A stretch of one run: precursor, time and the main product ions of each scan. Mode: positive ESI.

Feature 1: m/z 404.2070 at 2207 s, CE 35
                    mz relative abundance (%)
---------------------------------------------
               386.973                    100

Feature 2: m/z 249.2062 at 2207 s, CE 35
                    mz relative abundance (%)
---------------------------------------------
               101.032                      5
               115.125                     25
               117.097                      8
               172.991                    100
               175.000                      5
               230.869                      5

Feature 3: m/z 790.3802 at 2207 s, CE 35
                    mz relative abundance (%)
---------------------------------------------
               387.165                    100
               464.275                     92
               597.502                     69
               607.064                     60
               618.417                     64
               622.418                     90
               731.785                     94
               744.103                     54
               772.344                     58
               773.668                     58

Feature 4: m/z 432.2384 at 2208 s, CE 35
                    mz relative abundance (%)
---------------------------------------------
               263.004                      3
               267.082                      5
               281.159                     10
               369.130                      7
               387.050                    100

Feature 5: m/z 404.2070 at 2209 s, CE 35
                    mz relative abundance (%)
---------------------------------------------
               386.270                     11
               387.018                    100

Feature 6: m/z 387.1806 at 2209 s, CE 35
                    mz relative abundance (%)
---------------------------------------------
               119.154                     32
               127.010                     35
               137.075                     10
               145.030                     12
               233.052                     14
               245.080                     14
               262.980                     59
               265.064                     32
               281.041                    100
               369.150                     15

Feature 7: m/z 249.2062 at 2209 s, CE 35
                    mz relative abundance (%)
---------------------------------------------
               100.989                      5
               114.925                     32
               117.016                     10
               172.994                    100
               174.989                      4
               230.960                      5

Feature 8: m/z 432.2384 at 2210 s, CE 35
                    mz relative abundance (%)
---------------------------------------------
               263.024                      3
               267.151                      5
               281.062                      9
               369.163                      7
               387.069                    100

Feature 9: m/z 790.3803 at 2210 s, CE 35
                    mz relative abundance (%)
---------------------------------------------
               285.040                     32
               403.815                    100
               590.886                     63
               653.175                     67
               671.339                     54
               730.383                     54
               744.559                     31
               758.764                     50
               760.005                     45
               771.946                     75

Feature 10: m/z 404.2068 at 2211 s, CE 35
                    mz relative abundance (%)
---------------------------------------------
               386.368                     17
               387.033                    100

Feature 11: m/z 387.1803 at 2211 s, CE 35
                    mz relative abundance (%)
---------------------------------------------
               119.125                     31
               127.088                     38
               137.174                      9
               145.096                     10
               232.973                     19
               245.004                     12
               263.070                     59
               265.100                     31
               281.022                    100
               369.085                     17

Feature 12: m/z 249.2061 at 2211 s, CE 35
                    mz relative abundance (%)
---------------------------------------------
               114.930                     32
               173.005                    100
               174.968                      5
               231.000                      6

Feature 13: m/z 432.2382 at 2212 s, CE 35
                    mz relative abundance (%)
---------------------------------------------
               263.174                      3
               267.088                      5
               281.116                      8
               369.150                      6
               387.057                    100

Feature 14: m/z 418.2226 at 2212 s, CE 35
                    mz relative abundance (%)
---------------------------------------------
               267.051                      3
               281.107                      8
               369.180                      5
               387.020                    100

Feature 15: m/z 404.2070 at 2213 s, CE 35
                    mz relative abundance (%)
---------------------------------------------
               386.368                     19
               386.996                    100

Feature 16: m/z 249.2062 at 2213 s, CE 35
                    mz relative abundance (%)
---------------------------------------------
               100.998                      5
               115.106                     26
               172.996                    100
               174.989                      4
               231.023                      5

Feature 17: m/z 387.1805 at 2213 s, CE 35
                    mz relative abundance (%)
---------------------------------------------
               119.141                     33
               127.023                     39
               144.982                     12
               203.021                      6
               233.032                     20
               245.029                     13
               262.981                     57
               265.150                     37
               281.052                    100
               369.127                     17

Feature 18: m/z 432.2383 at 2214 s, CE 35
                    mz relative abundance (%)
---------------------------------------------
               263.176                      3
               267.092                      5
               281.152                      9
               369.139                      7
               387.048                    100

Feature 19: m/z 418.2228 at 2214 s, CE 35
                    mz relative abundance (%)
---------------------------------------------
               267.180                      4
               281.026                      7
               369.167                      5
               386.989                    100

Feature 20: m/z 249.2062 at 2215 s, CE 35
                    mz relative abundance (%)
---------------------------------------------
               101.062                      6
               114.924                     32
               117.030                      9
               173.003                    100
               174.903                      5
               231.150                      5

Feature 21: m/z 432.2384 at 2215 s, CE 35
                    mz relative abundance (%)
---------------------------------------------
               263.095                      4
               267.132                      5
               281.121                      9
               369.091                      6
               387.046                    100

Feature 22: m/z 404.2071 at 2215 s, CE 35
                    mz relative abundance (%)
---------------------------------------------
               341.291                      2
               386.403                     22
               387.069                    100

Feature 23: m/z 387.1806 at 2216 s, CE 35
                    mz relative abundance (%)
---------------------------------------------
               119.071                     33
               127.037                     42
               137.139                     10
               145.109                     13
               232.976                     20
               245.069                     15
               262.950                     70
               265.179                     34
               281.040                    100
               369.033                     21

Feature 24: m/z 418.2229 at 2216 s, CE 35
                    mz relative abundance (%)
---------------------------------------------
               267.065                      4
               281.051                      6
               369.242                      5
               387.060                    100

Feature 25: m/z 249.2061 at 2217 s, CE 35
                    mz relative abundance (%)
---------------------------------------------
               101.011                      6
               115.046                     28
               172.952                    100
               175.007                      5
               230.887                      6

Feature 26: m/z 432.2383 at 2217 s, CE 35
                    mz relative abundance (%)
---------------------------------------------
               263.053                      3
               267.015                      4
               281.069                      8
               369.093                      7
               387.069                    100

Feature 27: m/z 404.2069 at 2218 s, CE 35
                    mz relative abundance (%)
---------------------------------------------
               341.289                      6
               355.240                      3
               386.335                     20
               387.110                    100

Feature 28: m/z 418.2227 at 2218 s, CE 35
                    mz relative abundance (%)
---------------------------------------------
               266.984                      3
               281.160                      7
               355.126                      3
               369.104                      6
               386.398                      8
               387.048                    100

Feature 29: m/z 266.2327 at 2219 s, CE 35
                    mz relative abundance (%)
---------------------------------------------
               203.166                      2
               220.136                      2
               221.187                      2
               238.193                      7
               248.064                     13
               249.077                    100
               251.119                      5

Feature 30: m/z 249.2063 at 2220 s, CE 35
                    mz relative abundance (%)
---------------------------------------------
               101.044                      5
               115.044                     25
               172.956                    100
               174.884                      6
               230.979                      6

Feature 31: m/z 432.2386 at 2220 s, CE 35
                    mz relative abundance (%)
---------------------------------------------
               263.156                      3
               267.141                      4
               281.153                      9
               369.235                      7
               387.052                    100

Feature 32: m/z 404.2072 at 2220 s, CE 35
                    mz relative abundance (%)
---------------------------------------------
               337.294                      2
               341.285                     16
               355.137                      7
               358.675                      3
               386.367                     16
               387.138                    100

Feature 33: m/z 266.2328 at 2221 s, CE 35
                    mz relative abundance (%)
---------------------------------------------
               225.042                      4
               238.234                      8
               249.195                    100
               251.073                      7

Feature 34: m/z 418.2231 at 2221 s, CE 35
                    mz relative abundance (%)
---------------------------------------------
               263.046                      3
               267.154                      3
               281.007                      6
               355.320                      6
               369.189                      6
               387.007                    100

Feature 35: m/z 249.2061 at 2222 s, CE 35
                    mz relative abundance (%)
---------------------------------------------
               115.069                     32
               117.018                     12
               173.102                    100
               175.098                      6
               231.159                      5

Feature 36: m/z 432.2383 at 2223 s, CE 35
                    mz relative abundance (%)
---------------------------------------------
               263.087                      3
               267.189                      4
               281.161                     10
               369.064                      7
               387.015                    100

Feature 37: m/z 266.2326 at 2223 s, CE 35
                    mz relative abundance (%)
---------------------------------------------
               220.267                      3
               238.233                      6
               249.224                    100
               250.965                     13

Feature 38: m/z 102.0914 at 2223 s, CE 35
                    mz relative abundance (%)
---------------------------------------------
                60.147                     51
                74.141                      7
                81.691                    100
                90.439                     29

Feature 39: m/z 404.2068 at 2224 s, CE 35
                    mz relative abundance (%)
---------------------------------------------
               337.248                      4
               341.202                     38
               355.212                     16
               358.371                      5
               359.129                      9
               368.003                      2
               369.088                      3
               373.090                      3
               385.777                      6
               386.929                    100

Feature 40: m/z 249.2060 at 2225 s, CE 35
                    mz relative abundance (%)
---------------------------------------------
               114.977                     32
               172.973                    100
               174.956                      5
               231.230                      4

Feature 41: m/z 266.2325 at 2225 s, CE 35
                    mz relative abundance (%)
---------------------------------------------
               238.128                      3
               248.994                    100
               250.950                      7

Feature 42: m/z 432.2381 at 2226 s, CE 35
                    mz relative abundance (%)
---------------------------------------------
               263.048                      2
               267.200                      4
               281.122                      9
               369.186                      5
               387.044                    100
               414.444                      3

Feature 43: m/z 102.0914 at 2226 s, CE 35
                    mz relative abundance (%)
---------------------------------------------
                56.976                      4
                84.030                     19
                85.122                      9
                89.930                    100
                99.005                     10

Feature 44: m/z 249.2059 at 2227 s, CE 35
                    mz relative abundance (%)
---------------------------------------------
               101.014                      5
               114.957                     28
               172.971                    100
               175.043                      5
               231.080                      6

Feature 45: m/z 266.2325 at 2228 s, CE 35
                    mz relative abundance (%)
---------------------------------------------
               203.221                      3
               215.878                      2
               220.256                      2
               221.255                      4
               224.258                      2
               230.168                      3
               238.244                      6
               249.074                    100
               251.052                     10
               257.767                      3

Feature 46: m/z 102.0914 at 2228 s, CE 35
                    mz relative abundance (%)
---------------------------------------------
                60.136                     63
                74.167                      6
                81.583                    100
                90.416                     34

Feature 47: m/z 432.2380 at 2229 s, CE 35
                    mz relative abundance (%)
---------------------------------------------
               263.077                      2
               267.123                      2
               281.084                      8
               369.077                      7
               387.010                    100
               414.289                      2

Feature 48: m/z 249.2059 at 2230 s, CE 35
                    mz relative abundance (%)
---------------------------------------------
               101.137                      4
               114.948                     32
               117.107                     10
               172.967                    100
               174.904                      7
               230.992                      6

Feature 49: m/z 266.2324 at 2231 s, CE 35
                    mz relative abundance (%)
---------------------------------------------
               221.267                      2
               224.982                      4
               249.216                    100
               251.059                      8

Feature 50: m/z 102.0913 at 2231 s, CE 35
                    mz relative abundance (%)
---------------------------------------------
                60.149                     63
                74.124                      8
                81.583                    100
                90.315                     36

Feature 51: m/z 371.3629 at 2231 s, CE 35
                    mz relative abundance (%)
---------------------------------------------
               296.342                    100
               353.140                      4
               355.020                      5

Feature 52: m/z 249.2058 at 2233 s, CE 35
                    mz relative abundance (%)
---------------------------------------------
               115.054                     30
               117.111                     13
               173.081                    100
               175.038                      7
               231.081                      7

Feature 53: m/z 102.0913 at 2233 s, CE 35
                    mz relative abundance (%)
---------------------------------------------
                60.131                     65
                74.141                      8
                81.654                    100
                90.408                     33

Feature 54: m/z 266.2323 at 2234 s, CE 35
                    mz relative abundance (%)
---------------------------------------------
               206.264                      2
               220.192                      2
               225.178                      2
               249.053                    100
               250.841                      8

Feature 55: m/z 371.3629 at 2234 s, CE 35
                    mz relative abundance (%)
---------------------------------------------
               129.044                      2
               258.807                      3
               296.302                    100
               353.205                      4
               355.039                      8

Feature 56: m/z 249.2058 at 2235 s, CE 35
                    mz relative abundance (%)
---------------------------------------------
               101.072                      5
               115.042                     24
               172.979                    100
               175.021                      6
               230.247                      2
               231.052                      6

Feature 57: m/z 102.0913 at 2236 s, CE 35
                    mz relative abundance (%)
---------------------------------------------
                60.165                     73
                74.155                      8
                81.613                    100
                89.748                      5
                90.494                     28

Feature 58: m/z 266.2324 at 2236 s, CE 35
                    mz relative abundance (%)
---------------------------------------------
               135.091                      2
               202.171                      2
               206.264                      6
               219.829                      2
               225.156                      4
               249.211                    100
               251.036                     13

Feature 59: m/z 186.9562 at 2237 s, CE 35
                    mz relative abundance (%)
---------------------------------------------
                97.092                     16
               115.050                     31
               125.070                     25
               129.011                      8
               142.981                     23
               145.933                    100
               163.942                      7

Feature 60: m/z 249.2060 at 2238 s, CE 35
                    mz relative abundance (%)
---------------------------------------------
               101.133                      6
               117.049                     10
               172.992                    100
               174.972                      6
               230.947                      5

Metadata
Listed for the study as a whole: Physcomitrium patens, blank sample
Mass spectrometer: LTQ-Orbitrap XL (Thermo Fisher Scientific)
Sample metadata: strain: Gransden; tissue: gametophore; treatment: control; organism: Physcomitrium patens
Data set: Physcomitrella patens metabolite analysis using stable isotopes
